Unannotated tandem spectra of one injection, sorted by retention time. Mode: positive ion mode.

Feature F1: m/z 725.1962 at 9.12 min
{"MZ": [145.0286,177.0556,178.0574,321.0784,339.0898,340.0965,363.0807,375.0886,387.0867,393.0988,405.0964,411.1100,412.1052,429.1217,430.1201,431.1207,441.1240,453.1246,477.1178,478.1193,495.1305,495.2530,496.1349,497.1626,513.1401,514.1398,531.1575,532.1456,617.1643,618.1732,671.1841,689.1855,690.2057,691.2305,707.1985,708.1918],
 "relInt": [67,999,124,45,45,38,55,49,37,42,162,126,64,633,190,47,84,97,203,72,307,43,99,42,68,56,124,88,274,82,39,90,69,37,238,150]}

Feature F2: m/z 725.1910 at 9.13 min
{"MZ": [145.0317,177.0551,178.0576,321.0705,339.0858,363.0927,375.0781,381.0945,387.0848,393.0934,405.0940,406.1043,411.1094,429.1172,430.1255,430.1882,435.1126,441.1181,442.1154,453.1189,465.1294,477.1138,478.1228,495.1345,496.1384,513.1423,531.1498,617.1637,618.1689,671.1669,672.1901,689.1861,690.1735,707.1913,708.1969,709.2065],
 "relInt": [46,999,166,41,46,41,37,39,43,62,150,51,199,818,117,65,40,124,45,119,37,196,73,380,110,93,178,369,110,44,38,130,45,361,171,39]}

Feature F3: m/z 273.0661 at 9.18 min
{"MZ": [91.0549,103.0544,149.0232,150.0278,153.0178,153.0684,154.0228,181.0638,199.0760,200.0784,227.0704,255.0633,271.0617],
 "relInt": [84,46,436,51,639,46,41,35,999,134,167,69,144]}

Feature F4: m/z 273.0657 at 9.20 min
{"MZ": [91.0550,103.0532,121.0288,149.0231,150.0277,153.0184,153.0658,154.0203,199.0757,200.0791,209.0596,227.0697,255.0658,271.0599],
 "relInt": [79,44,36,425,36,539,35,35,999,133,31,174,53,96]}

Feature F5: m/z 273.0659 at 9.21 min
{"MZ": [91.0547,103.0530,149.0237,150.0265,153.0180,153.0637,154.0212,181.0660,199.0755,200.0783,227.0704,255.0649,271.0623],
 "relInt": [86,47,451,36,576,36,50,38,999,120,153,57,67]}

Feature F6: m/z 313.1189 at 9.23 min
{"MZ": [67.0524,69.0330,81.0700,83.0491,84.0511,93.0725,95.0485,105.0717,109.0630,109.1008,119.0484,121.0646,121.1011,123.0423,125.0570,125.0934,137.0571,137.1297,145.1087,147.0436,149.0626,151.0387,161.0985,165.0556,167.0722,175.0452,179.0380,193.0459,203.1018,213.0885],
 "relInt": [31,60,46,999,55,68,37,34,54,78,38,31,76,64,74,53,87,43,37,84,49,146,44,106,32,63,69,38,42,39]}

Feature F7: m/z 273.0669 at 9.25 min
{"MZ": [91.0542,103.0550,149.0235,150.0274,153.0181,153.0670,154.0234,181.0647,199.0756,200.0801,227.0705,255.0658,271.0591],
 "relInt": [74,38,486,35,553,40,43,36,999,124,150,60,43]}

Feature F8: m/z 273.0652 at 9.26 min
{"MZ": [91.0537,103.0551,121.0272,149.0240,150.0281,153.0182,154.0230,181.0651,199.0754,200.0798,227.0720,255.0682],
 "relInt": [95,39,40,450,39,543,37,43,999,98,133,45]}

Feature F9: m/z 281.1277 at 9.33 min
{"MZ": [77.0378,81.0705,83.0484,84.0519,85.0652,95.0254,95.1059,105.0696,119.0490,133.0606,147.0801,151.0933,161.0600,189.1193],
 "relInt": [52,111,999,127,74,63,72,60,60,51,59,52,84,51]}

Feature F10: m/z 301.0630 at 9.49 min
{"MZ": [85.0646,117.0697,119.0866,135.0803,149.0234,154.0152,157.1009,163.0791,229.0879,247.1361,258.0534,286.0470,287.0519],
 "relInt": [646,162,109,140,257,130,99,676,235,109,148,999,142]}

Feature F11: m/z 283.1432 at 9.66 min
{"MZ": [79.0539,81.0709,83.0121,83.0502,85.0653,86.0650,91.0530,95.0120,105.0718,107.0492,107.0847,108.0880,117.0691,119.0852,125.0611,129.0684,131.0855,135.0797,136.0843,147.0811,163.0756,164.0797,193.0822,219.1398],
 "relInt": [177,31,35,88,158,37,202,112,51,52,175,57,130,51,51,34,45,300,35,350,999,78,82,41]}

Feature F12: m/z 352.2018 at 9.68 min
{"MZ": [81.0699,85.0646,86.0590,95.0852,98.0605,105.0697,107.0834,109.0640,119.0849,120.0874,124.0734,137.1323,138.1333,147.0810,147.1147,152.0715,165.1273,178.0539,185.1552,204.1412,205.1443,232.1316,233.1397,250.1471,251.1503,259.1721,316.1938,317.1917,334.2118],
 "relInt": [153,100,86,129,43,51,37,31,408,37,50,331,70,116,64,71,32,33,36,203,43,999,186,460,67,31,199,38,71]}

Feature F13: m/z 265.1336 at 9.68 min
{"MZ": [57.0670,79.0530,81.0699,83.0467,85.0641,91.0556,93.0726,95.0115,105.0690,107.0874,117.0730,119.0556,119.0854,121.0976,125.0568,129.0713,132.0953,135.0816,145.0632,147.0798,149.0889,159.0827,160.0709,163.0742,164.0789,173.1367,177.0891,191.0706,193.0862,219.1391],
 "relInt": [80,390,171,81,396,147,60,275,76,267,119,83,88,52,82,73,106,280,63,781,59,150,56,999,66,112,69,62,103,122]}

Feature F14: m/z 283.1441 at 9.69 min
{"MZ": [79.0542,81.0699,83.0513,85.0633,91.0539,93.0321,93.0684,105.0705,107.0494,107.0854,117.0722,118.0720,119.0574,119.0887,125.0583,135.0819,136.0845,147.0806,148.0846,149.0911,163.0743,164.0802,173.1268,193.0897,201.1248,219.1394],
 "relInt": [223,40,45,277,127,37,81,54,67,297,98,31,32,41,36,274,36,225,33,31,999,115,34,38,31,50]}

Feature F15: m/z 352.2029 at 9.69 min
{"MZ": [81.0713,85.0656,86.0610,95.0854,97.0838,107.0876,109.1050,119.0848,120.0904,121.1223,124.0794,135.1156,137.1312,138.1369,147.0762,147.1171,152.0719,165.1270,178.0491,185.1317,189.0906,203.1501,204.1380,232.1335,233.1372,250.1449,251.1503,252.1584,288.1884,298.1871,316.1914,317.2094,334.1980],
 "relInt": [273,139,191,129,37,75,71,640,40,33,58,46,507,80,103,126,129,78,72,39,46,37,345,999,239,577,121,48,46,50,165,35,132]}

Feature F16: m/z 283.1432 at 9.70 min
{"MZ": [79.0548,81.0702,83.0478,85.0650,91.0554,95.0134,107.0490,107.0857,108.0923,117.0692,119.0892,121.0667,135.0806,136.0862,147.0808,163.0767,164.0781,193.0831,219.1448,231.1368],
 "relInt": [242,49,80,225,113,51,65,257,38,123,48,61,298,41,186,999,112,32,65,37]}

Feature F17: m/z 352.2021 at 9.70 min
{"MZ": [71.0441,81.0689,85.0627,86.0599,93.0687,95.0851,105.0709,107.0824,109.0635,119.0842,120.0871,137.1332,138.1328,147.0789,147.1180,152.0677,164.1079,165.1266,178.0495,202.1214,203.1495,204.1370,205.1581,213.1337,231.1107,232.1334,233.1423,250.1435,251.1462,251.2054,257.1617,288.1866,316.1906,317.1916,334.2054,335.2007],
 "relInt": [40,265,145,201,32,171,34,86,39,539,55,489,78,58,52,89,32,130,54,35,41,352,68,50,40,999,145,791,122,39,40,32,283,36,57,35]}

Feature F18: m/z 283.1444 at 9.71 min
{"MZ": [79.0544,81.0693,83.0492,85.0643,91.0558,93.0709,95.0135,105.0685,107.0485,107.0872,117.0702,119.0846,131.0872,135.0804,145.0610,147.0839,163.0753,164.0777,173.1279,219.1361],
 "relInt": [225,52,41,225,73,44,35,59,57,180,106,56,33,240,43,181,999,132,52,32]}

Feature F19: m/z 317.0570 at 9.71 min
{"MZ": [120.0871,137.1316,153.0181,229.0520,257.0409,274.0465,274.1264,285.0365,302.0430,303.0457],
 "relInt": [71,76,231,147,112,241,75,159,999,228]}

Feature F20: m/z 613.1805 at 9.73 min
{"MZ": [119.0856,147.0801,149.0965,161.0941,261.1122,262.1144,271.0600,272.0644,279.1234,307.1166,308.1174,325.1322,343.1406,344.1465],
 "relInt": [93,120,188,31,377,49,999,140,87,395,105,156,380,96]}

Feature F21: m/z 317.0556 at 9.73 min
{"MZ": [83.0496,111.0254,151.0409,153.0202,165.0167,229.0610,257.0590,274.0406,285.0364,302.0427,303.0473],
 "relInt": [136,117,140,127,115,150,140,122,189,999,150]}

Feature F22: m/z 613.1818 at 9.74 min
{"MZ": [119.0857,147.0808,149.0960,150.0967,205.1274,261.1125,262.1132,263.1215,271.0592,272.0607,279.1210,307.1169,308.1189,325.1326,326.1353,343.1386,344.1377],
 "relInt": [82,110,135,38,35,452,70,36,999,171,69,466,70,92,34,364,109]}

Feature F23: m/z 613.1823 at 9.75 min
{"MZ": [119.0885,121.1001,147.0810,149.0954,159.0389,161.0931,233.1203,243.1107,261.1145,262.1168,271.0613,272.0643,279.1245,280.1258,289.1121,307.1163,308.1181,325.1288,326.1257,343.1388,344.1519],
 "relInt": [80,37,78,169,35,33,39,42,455,60,999,112,85,38,36,457,108,190,43,497,47]}

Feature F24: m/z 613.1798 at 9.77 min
{"MZ": [119.0859,147.0813,149.0950,167.1055,261.1104,262.1200,271.0589,272.0640,279.1269,307.1214,308.1175,325.1301,326.1291,343.1416,344.1423],
 "relInt": [50,100,165,43,410,99,999,227,74,482,122,159,40,414,71]}

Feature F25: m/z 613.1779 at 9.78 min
{"MZ": [119.0911,147.0798,149.0959,161.0924,215.1054,243.0980,261.1121,262.1154,263.1254,271.0621,272.0645,279.1315,289.1045,307.1182,308.1211,325.1237,326.1284,343.1380,344.1456],
 "relInt": [58,74,121,57,32,58,388,45,33,999,137,58,33,419,80,125,46,482,57]}

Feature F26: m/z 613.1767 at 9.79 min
{"MZ": [85.0318,119.0875,147.0821,149.0923,167.1125,205.1234,220.7748,243.1019,261.1103,262.1182,271.0616,272.0672,273.0638,279.1182,280.2378,290.1327,307.1177,308.1165,308.1516,309.1307,325.1350,326.1623,343.1396,344.1353,369.1620,497.1213,498.4692],
 "relInt": [38,63,54,210,34,33,31,59,468,91,999,175,33,57,32,32,566,110,65,50,98,32,415,68,34,34,35]}

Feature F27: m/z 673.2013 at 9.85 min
{"MZ": [93.0388,119.0864,147.0813,149.0948,182.1287,232.1040,261.1116,279.1116,307.1146,308.1122,308.2249,325.1394,331.0853,332.0826,333.0916,343.1399,344.1534,431.6958,655.1982],
 "relInt": [51,100,70,168,52,50,348,115,332,124,56,122,999,290,59,506,91,61,54]}

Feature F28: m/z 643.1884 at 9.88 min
{"MZ": [81.0711,119.0847,147.0803,149.0936,261.1120,262.1283,263.1842,279.1161,301.0705,302.0733,307.1178,308.1241,325.1344,343.1404,344.1358],
 "relInt": [45,90,59,194,386,38,48,103,999,175,383,91,133,524,64]}

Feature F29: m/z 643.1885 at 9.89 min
{"MZ": [119.0874,147.0843,149.0983,167.1253,261.1105,262.1145,279.1177,301.0717,302.0758,307.1161,308.1296,325.1343,326.1371,343.1412,344.1373],
 "relInt": [55,92,152,39,406,49,87,999,206,423,79,162,41,467,75]}

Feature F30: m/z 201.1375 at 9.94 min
{"MZ": [67.0534,69.0702,70.0737,79.0536,81.0696,82.0713,85.0647,93.0693,95.0852,96.0903,99.0813,105.0703,107.0881,109.0601,109.1005,119.0846,121.0981,137.1313,138.1335,155.1423],
 "relInt": [107,200,53,87,999,43,54,69,719,62,36,140,74,48,82,35,52,273,50,79]}

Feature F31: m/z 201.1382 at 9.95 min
{"MZ": [67.0540,69.0695,79.0532,81.0696,82.0724,85.0637,93.0712,95.0856,96.0890,99.0828,105.0696,107.0845,109.0666,109.1021,137.1318,147.1156,155.1424],
 "relInt": [108,188,91,999,70,73,74,715,37,34,82,46,30,86,248,62,48]}

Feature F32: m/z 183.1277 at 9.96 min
{"MZ": [67.0538,69.0698,79.0551,81.0697,82.0723,93.0688,95.0863,105.0713,107.0849,109.1021,137.1351],
 "relInt": [154,145,80,999,110,80,767,58,68,82,140]}

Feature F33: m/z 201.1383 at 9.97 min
{"MZ": [67.0533,69.0695,79.0533,81.0697,82.0727,85.0641,93.0704,95.0857,96.0876,99.0786,105.0714,107.0867,109.1015,137.1317,155.1422],
 "relInt": [108,202,103,999,59,68,52,699,54,40,119,51,87,344,51]}

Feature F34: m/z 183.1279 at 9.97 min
{"MZ": [67.0540,69.0692,79.0541,81.0699,82.0750,83.0125,93.0717,95.0854,96.0892,99.0785,101.0273,105.0688,107.0841,109.1021,121.0988,137.1334,138.1337],
 "relInt": [216,283,124,999,57,31,69,895,65,32,41,120,74,101,32,205,33]}

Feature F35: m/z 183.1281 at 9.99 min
{"MZ": [67.0539,69.0695,79.0543,81.0700,82.0720,83.0104,93.0668,95.0855,96.0865,101.0241,105.0715,107.0842,109.1007,137.1301],
 "relInt": [231,186,136,999,42,42,57,686,38,51,51,51,115,136]}

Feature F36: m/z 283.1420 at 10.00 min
{"MZ": [79.0555,81.0790,83.0479,85.0656,101.0242,102.0281,105.0667,165.0879,185.0818,186.0883,205.1126,219.1532],
 "relInt": [58,57,64,564,924,132,51,50,999,161,55,48]}

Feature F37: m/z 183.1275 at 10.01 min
{"MZ": [67.0541,69.0704,73.0309,79.0526,81.0700,82.0721,83.0103,93.0691,95.0858,96.0903,101.0255,105.0709,107.0839,109.0681,109.1031,119.0839,137.1314,138.1373],
 "relInt": [128,165,32,156,999,87,62,42,785,86,64,98,45,46,47,33,282,46]}

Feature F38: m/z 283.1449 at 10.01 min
{"MZ": [57.0676,83.0523,85.0652,86.0649,101.0234,119.0981,121.0727,135.0786,150.1287,185.0819,186.0840],
 "relInt": [39,41,329,35,558,31,32,56,30,999,121]}

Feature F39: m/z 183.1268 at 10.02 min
{"MZ": [67.0545,69.0696,79.0540,81.0693,82.0734,83.0113,93.0698,95.0857,96.0860,101.0231,105.0695,107.0865,109.1024,137.1331],
 "relInt": [126,243,159,999,32,68,92,599,37,87,51,32,74,181]}

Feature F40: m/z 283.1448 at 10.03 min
{"MZ": [81.0704,83.0462,85.0681,101.0240,135.0776,185.0807,186.0878,187.0878,209.0471,267.0421],
 "relInt": [118,73,107,733,71,999,114,71,54,52]}

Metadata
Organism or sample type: Eremophila alternifolia
Acquired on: micrOTOF-Q II
Sample: setting: eremean; material: leaf extract; phylogenetic clade: ag
Study: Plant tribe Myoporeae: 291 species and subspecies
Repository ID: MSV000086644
